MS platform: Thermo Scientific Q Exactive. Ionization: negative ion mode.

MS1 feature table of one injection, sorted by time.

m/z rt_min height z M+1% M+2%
118.969 12.18 5.5e4 - - -
74.962 12.18 5.3e4 - - -
180.926 12.18 4.0e4 - - -
285.121 12.20 4.7e4 - - -
140.964 12.23 8.6e4 - - -
162.068 12.23 7.8e4 - - -
202.049 12.25 4.0e4 - - -
123.989 12.30 5.6e4 - - -
97.041 12.43 4.8e4 - - -
115.051 12.45 2.8e5 - - -
176.984 12.52 7.9e4 - - -
112.937 12.62 6.3e4 - - -
96.977 12.65 1.3e5 - - -
198.954 12.65 4.8e4 - - -
162.960 12.67 2.6e5 - - -
204.971 12.67 2.3e5 - - -
193.035 12.67 5.2e4 - - -
181.009 12.70 3.4e5 1 5 -
143.991 12.70 8.5e4 - - -
188.939 12.72 1.7e5 - - -
101.981 12.72 5.0e4 - - -
206.950 12.72 3.8e4 - - -
228.932 12.75 1.8e5 - - -
270.943 12.75 9.7e4 - - -
286.974 12.75 6.1e4 - - -
144.975 12.75 6.0e4 - - -
232.979 12.75 5.4e4 - - -
294.904 12.75 5.2e4 - - -
328.984 12.75 4.3e4 - - -
352.946 12.75 4.1e4 - - -
280.957 12.75 3.7e4 - - -
90.971 12.77 1.9e5 - - -
100.986 12.77 1.1e5 - - -
204.913 12.77 4.8e4 - - -
310.935 12.77 4.0e4 - - -
154.947 12.80 2.7e5 - - -
246.981 12.80 1.4e5 - - -
159.015 12.80 5.4e4 - - -
173.957 12.80 4.9e4 - - -
256.996 12.80 4.0e4 - - -
223.020 12.82 1.2e5 - - -
245.997 12.87 1.4e5 - - -
196.994 12.87 1.3e5 - - -
246.042 12.87 1.1e5 - - -
262.028 12.89 4.3e4 - - -
350.122 12.89 4.1e4 - - -
222.036 12.92 1.8e5 - - -
88.040 12.92 1.6e5 - - -
176.009 12.92 5.0e4 - - -
189.077 12.92 4.3e4 - - -
118.010 12.94 2.9e5 - - -
272.108 12.94 2.2e5 - - -
305.079 12.94 1.1e5 - - -
165.042 12.94 9.7e4 - - -
303.055 12.94 9.1e4 - - -
180.051 12.94 8.2e4 - - -
140.033 12.94 5.8e4 - - -
249.016 12.94 4.7e4 - - -
158.043 12.96 3.3e5 - - -
102.056 12.96 3.2e5 - - -
281.073 12.96 2.0e5 - - -
168.028 12.96 1.8e5 - - -
309.068 12.96 1.0e5 - - -
89.926 12.96 9.0e4 - - -
287.086 12.96 7.9e4 - - -
131.035 12.96 6.2e4 - - -
400.132 12.96 5.8e4 - - -
282.057 12.96 5.7e4 - - -
91.921 12.96 5.4e4 - - -
260.063 12.96 4.8e4 - - -
228.049 12.96 4.5e4 - - -
250.031 12.96 4.4e4 - - -
233.992 12.99 1.5e5 - - -
353.050 12.99 9.1e4 - - -
275.056 12.99 4.7e4 - - -
205.072 12.99 4.4e4 - - -
100.040 12.99 3.8e4 - - -
135.030 12.99 3.7e4 - - -
214.039 12.99 3.7e4 - - -
123.902 13.01 3.0e5 - - -
462.114 13.01 2.1e5 - - -
197.568 13.01 2.0e5 - - -
202.033 13.01 1.6e5 - - -
293.029 13.01 1.4e5 - - -
125.899 13.01 1.0e5 - - -
140.963 13.01 9.1e4 - - -
174.008 13.01 8.7e4 - - -
130.039 13.01 7.3e4 - - -
235.987 13.01 6.4e4 - - -
303.131 13.01 6.4e4 - - -
276.040 13.01 6.3e4 - - -
295.024 13.01 6.2e4 - - -
334.063 13.01 6.0e4 - - -
422.114 13.01 5.3e4 - - -
173.057 13.01 5.3e4 - - -
341.094 13.01 4.9e4 - - -
75.028 13.01 4.6e4 - - -
133.051 13.01 4.0e4 - - -
292.016 13.04 3.2e5 - - -
294.013 13.04 1.9e5 - - -
242.098 13.04 1.3e5 - - -
147.030 13.04 9.0e4 - - -
296.008 13.04 6.7e4 - - -
363.076 13.04 3.7e4 - - -
236.953 13.06 3.8e5 - - -
272.883 13.06 2.9e5 - - -
235.954 13.06 2.2e5 - - -
217.976 13.06 1.6e5 - - -
192.911 13.06 1.5e5 - - -
125.900 13.06 1.3e5 - - -
173.986 13.06 8.0e4 - - -
155.976 13.06 8.0e4 - - -
216.019 13.06 7.3e4 - - -
116.921 13.06 5.4e4 - - -
173.082 13.06 5.2e4 - - -
203.056 13.06 4.9e4 - - -
127.897 13.06 4.3e4 - - -
538.099 13.08 3.7e5 - - -
118.010 13.08 2.7e5 - - -
138.971 13.08 1.3e5 - - -
218.942 13.08 7.6e4 - - -
218.905 13.11 2.1e5 - - -
98.924 13.11 1.1e5 - - -
152.917 13.11 6.8e4 - - -
271.938 13.11 6.7e4 - - -
409.001 13.11 6.6e4 - - -
648.900 13.11 6.6e4 - - -
116.888 13.11 5.8e4 - - -
112.040 13.11 4.6e4 - - -
134.916 13.11 3.8e4 - - -
79.957 13.13 4.0e5 - - -
260.839 13.13 3.4e5 1 18 -
314.877 13.13 2.7e5 - - -
261.835 13.13 2.4e5 - - -
176.917 13.13 1.8e5 - - -
257.845 13.13 1.6e5 - - -
98.987 13.13 1.3e5 - - -
98.925 13.13 1.0e5 - - -
254.949 13.13 1.0e5 - - -
132.900 13.13 9.7e4 - - -
218.006 13.13 9.4e4 - - -
528.950 13.13 8.7e4 - - -
330.842 13.13 8.3e4 - - -
177.888 13.13 6.9e4 - - -
434.826 13.13 6.8e4 - - -
232.883 13.13 6.1e4 - - -
136.893 13.13 5.6e4 - - -
470.897 13.13 5.5e4 - - -
100.960 13.13 5.3e4 - - -
120.938 13.13 5.0e4 - - -
185.082 13.13 4.7e4 - - -
180.942 13.13 4.2e4 - - -
115.004 13.13 3.9e4 - - -
197.885 13.15 1.8e5 - - -
141.070 13.15 1.0e5 - - -
178.950 13.15 8.7e4 - - -
137.892 13.15 8.2e4 - - -
114.936 13.15 8.2e4 - - -
130.135 13.15 7.9e4 - - -
176.933 13.15 7.7e4 - - -
198.881 13.15 7.7e4 - - -
116.112 13.15 6.3e4 - - -
121.032 13.15 5.7e4 - - -
198.884 13.15 5.2e4 - - -
122.022 13.15 4.7e4 - - -
336.859 13.18 4.1e5 - - -
135.895 13.18 2.2e5 - - -
238.891 13.18 1.6e5 - - -
456.808 13.18 1.3e5 - - -
320.827 13.18 1.1e5 - - -
492.879 13.18 1.1e5 - - -
158.939 13.18 8.7e4 - - -
612.829 13.18 8.5e4 - - -
294.831 13.18 8.3e4 - - -
317.828 13.18 8.1e4 - - -
314.829 13.18 6.8e4 - - -
144.067 13.18 6.1e4 - - -
226.830 13.18 5.5e4 - - -
316.827 13.18 5.0e4 - - -
162.020 13.18 4.3e4 - - -
338.854 13.18 4.3e4 - - -
352.833 13.18 4.1e4 - - -
110.025 13.18 3.7e4 - - -
270.925 13.20 2.9e5 - - -
216.854 13.20 1.6e5 - - -
340.898 13.20 1.6e5 - - -
358.841 13.20 1.5e5 - - -
337.900 13.20 1.5e5 - - -
218.942 13.20 1.3e5 - - -
254.911 13.20 9.2e4 - - -
357.950 13.20 8.6e4 - - -
478.790 13.20 7.9e4 - - -
342.898 13.20 7.6e4 - - -
173.009 13.20 6.1e4 - - -
217.854 13.20 4.5e4 - - -
322.830 13.20 4.5e4 - - -
159.066 13.20 4.3e4 - - -
112.999 13.20 4.0e4 - - -
217.976 13.22 3.1e5 - - -
166.014 13.22 2.6e5 - - -
173.986 13.22 2.5e5 - - -
285.002 13.22 2.3e5 - - -
155.976 13.22 2.1e5 - - -
196.903 13.22 2.0e5 - - -
200.945 13.22 1.9e5 - - -
100.934 13.22 1.7e5 - - -
116.921 13.22 1.7e5 - - -
165.019 13.22 1.7e5 - - -
88.988 13.22 1.5e5 - - -
161.914 13.22 1.5e5 - - -
132.923 13.22 1.4e5 - - -
196.904 13.22 1.2e5 - - -
260.873 13.22 1.2e5 - - -
122.025 13.22 1.1e5 - - -
189.040 13.22 6.2e4 - - -
175.025 13.22 6.1e4 - - -
176.895 13.22 5.9e4 - - -
95.976 13.22 5.7e4 - - -
177.903 13.22 5.4e4 - - -
379.932 13.22 4.3e4 - - -
113.926 13.25 7.2e4 - - -
265.011 13.25 6.1e4 - - -
175.061 13.25 4.7e4 - - -
214.039 13.25 4.2e4 - - -
259.091 13.27 2.1e5 - - -
127.051 13.27 1.5e5 - - -
141.071 13.27 1.1e5 - - -
156.028 13.27 1.0e5 - - -
221.053 13.27 8.9e4 - - -
222.036 13.27 8.3e4 - - -
194.993 13.27 8.1e4 - - -
129.019 13.27 5.2e4 - - -
195.051 13.27 5.1e4 - - -
286.102 13.27 4.7e4 - - -
191.056 13.27 4.2e4 - - -
180.051 13.27 3.7e4 - - -
103.040 13.30 2.4e5 - - -
304.135 13.30 2.3e5 - - -
118.092 13.30 1.6e5 - - -
203.028 13.30 1.4e5 - - -
292.016 13.30 1.4e5 - - -
195.089 13.30 8.8e4 - - -
131.071 13.30 8.8e4 - - -
167.044 13.30 6.9e4 - - -
334.177 13.30 6.7e4 - - -
227.065 13.30 5.8e4 - - -
194.820 13.30 5.5e4 - - -
130.034 13.30 5.4e4 - - -
245.997 13.30 4.5e4 - - -
220.996 13.30 3.7e4 - - -
249.987 13.32 8.8e4 - - -
88.004 13.32 8.1e4 - - -
74.004 13.34 9.8e4 - - -
104.001 13.37 2.1e5 - - -
223.985 13.37 1.3e5 - - -
140.964 13.37 1.0e5 - - -
159.023 13.37 4.1e4 - - -
245.075 13.39 3.8e5 1 10 -
143.915 13.39 1.6e5 - - -
231.982 13.39 8.5e4 - - -
236.971 13.39 8.2e4 - - -
159.971 13.39 7.2e4 - - -
116.035 13.39 7.1e4 - - -
279.997 13.39 7.0e4 - - -
245.967 13.39 6.4e4 - - -
320.048 13.39 6.0e4 - - -
267.058 13.39 5.0e4 - - -
268.041 13.39 4.9e4 - - -
290.119 13.41 4.2e5 - - -
186.038 13.41 4.2e5 1 5 -
133.014 13.41 2.0e5 - - -
144.028 13.41 1.7e5 - - -
208.020 13.41 1.5e5 - - -
188.018 13.41 7.2e4 - - -
253.042 13.41 6.7e4 - - -
105.032 13.41 6.1e4 - - -
145.070 13.41 5.5e4 - - -
275.024 13.41 5.3e4 - - -
191.069 13.41 4.9e4 - - -
219.976 13.41 4.6e4 - - -
285.986 13.41 4.2e4 - - -
131.046 13.41 4.0e4 - - -
248.013 13.41 4.0e4 - - -
189.013 13.44 3.8e5 - - -
202.026 13.44 1.3e5 - - -
166.036 13.44 5.7e4 - - -
159.993 13.44 5.1e4 - - -
202.003 13.44 4.8e4 - - -
372.991 13.44 3.8e4 - - -
278.001 13.46 3.4e5 - - -
130.040 13.46 7.6e4 - - -
333.059 13.46 6.0e4 - - -
116.032 13.46 5.8e4 - - -
214.049 13.49 4.4e5 - - -
104.070 13.49 1.7e5 - - -
132.982 13.51 2.7e5 - - -
240.871 13.51 2.3e5 - - -
162.893 13.51 2.1e5 - - -
300.193 13.51 1.9e5 1 16 -
160.893 13.51 1.5e5 - - -
159.894 13.51 1.5e5 - - -
161.894 13.51 9.0e4 - - -
164.895 13.51 8.7e4 - - -
239.872 13.51 8.0e4 - - -
159.085 13.51 7.5e4 - - -
236.871 13.51 7.5e4 - - -
130.135 13.51 6.8e4 - - -
159.015 13.51 5.2e4 - - -
204.904 13.51 4.2e4 - - -
242.080 13.53 2.7e5 - - -
90.971 13.53 2.1e5 - - -
238.870 13.53 1.6e5 - - -
237.871 13.53 1.5e5 - - -
127.015 13.53 1.1e5 - - -
242.873 13.53 8.4e4 - - -
158.893 13.53 7.6e4 - - -
171.006 13.53 6.6e4 - - -
108.029 13.53 4.7e4 - - -
346.056 13.53 3.8e4 - - -
318.096 13.53 3.8e4 - - -
131.083 13.53 3.7e4 - - -
234.976 13.56 2.1e5 - - -
156.895 13.56 1.3e5 - - -
234.872 13.56 1.3e5 - - -
92.975 13.56 8.4e4 - - -
203.960 13.56 6.4e4 - - -
155.071 13.56 4.2e4 - - -
215.010 13.56 3.9e4 - - -
118.927 13.58 2.6e5 - - -
273.883 13.58 1.5e5 - - -
314.930 13.58 1.1e5 1 18 -
237.953 13.58 9.6e4 - - -
116.035 13.58 6.7e4 - - -
132.900 13.58 6.4e4 - - -
284.920 13.58 4.2e4 - - -
76.012 13.58 3.8e4 - - -
100.926 13.61 8.2e4 - - -
194.819 13.61 8.0e4 - - -
350.861 13.61 4.1e4 - - -
407.090 13.63 1.9e5 - - -
359.125 13.63 4.4e4 - - -
132.030 13.65 4.1e4 - - -
226.103 13.70 5.8e4 - - -
354.958 13.77 2.1e5 - - -
343.002 13.77 1.0e5 - - -
356.953 13.77 9.5e4 - - -
280.043 13.77 7.5e4 - - -
523.004 13.77 6.5e4 - - -
544.986 13.77 4.8e4 - - -
300.991 13.80 1.3e5 - - -
86.025 13.80 7.5e4 - - -
240.016 13.80 7.2e4 - - -
366.963 13.80 7.0e4 - - -
501.022 13.80 6.7e4 - - -
97.029 13.80 4.2e4 - - -
161.045 13.82 4.3e5 1 6 -
242.052 13.82 4.0e5 - - -
278.981 13.82 2.8e5 - - -
284.099 13.82 1.7e5 - - -
286.177 13.82 1.2e5 - - -
215.033 13.82 1.1e5 - - -
298.114 13.82 8.9e4 - - -
125.024 13.82 8.4e4 - - -
99.009 13.82 7.9e4 - - -
201.038 13.82 5.9e4 - - -
283.030 13.82 5.4e4 - - -
151.985 13.82 5.1e4 - - -
276.973 13.82 4.1e4 - - -
120.012 13.85 1.8e5 - - -
106.041 13.89 2.2e5 - - -
229.094 13.92 3.7e5 - - -
95.010 13.92 8.1e4 - - -
593.173 13.92 7.5e4 - - -
471.085 13.92 6.9e4 - - -
228.090 13.92 4.1e4 - - -
352.146 13.94 3.3e5 - - -
415.142 13.94 2.7e5 - - -
389.126 13.94 1.8e5 - - -
412.167 13.94 1.8e5 - - -
435.152 13.94 1.6e5 - - -
335.139 13.94 1.4e5 - - -
458.192 13.94 1.0e5 - - -
141.070 13.94 9.1e4 - - -
615.155 13.94 8.8e4 - - -
375.131 13.94 7.3e4 - - -
472.207 13.94 6.5e4 - - -
418.149 13.94 5.7e4 - - -
391.123 13.94 5.4e4 - - -
495.173 13.94 5.4e4 - - -
239.134 13.94 4.9e4 - - -
291.122 13.94 4.9e4 - - -
453.075 13.94 4.6e4 - - -
311.097 13.94 4.6e4 - - -
355.154 13.94 4.1e4 - - -
116.035 13.97 5.7e4 - - -
251.076 13.97 5.3e4 - - -
96.977 13.99 2.1e5 - - -
76.970 14.04 3.8e5 - - -
156.998 14.09 9.0e4 - - -
106.041 14.11 3.4e5 - - -
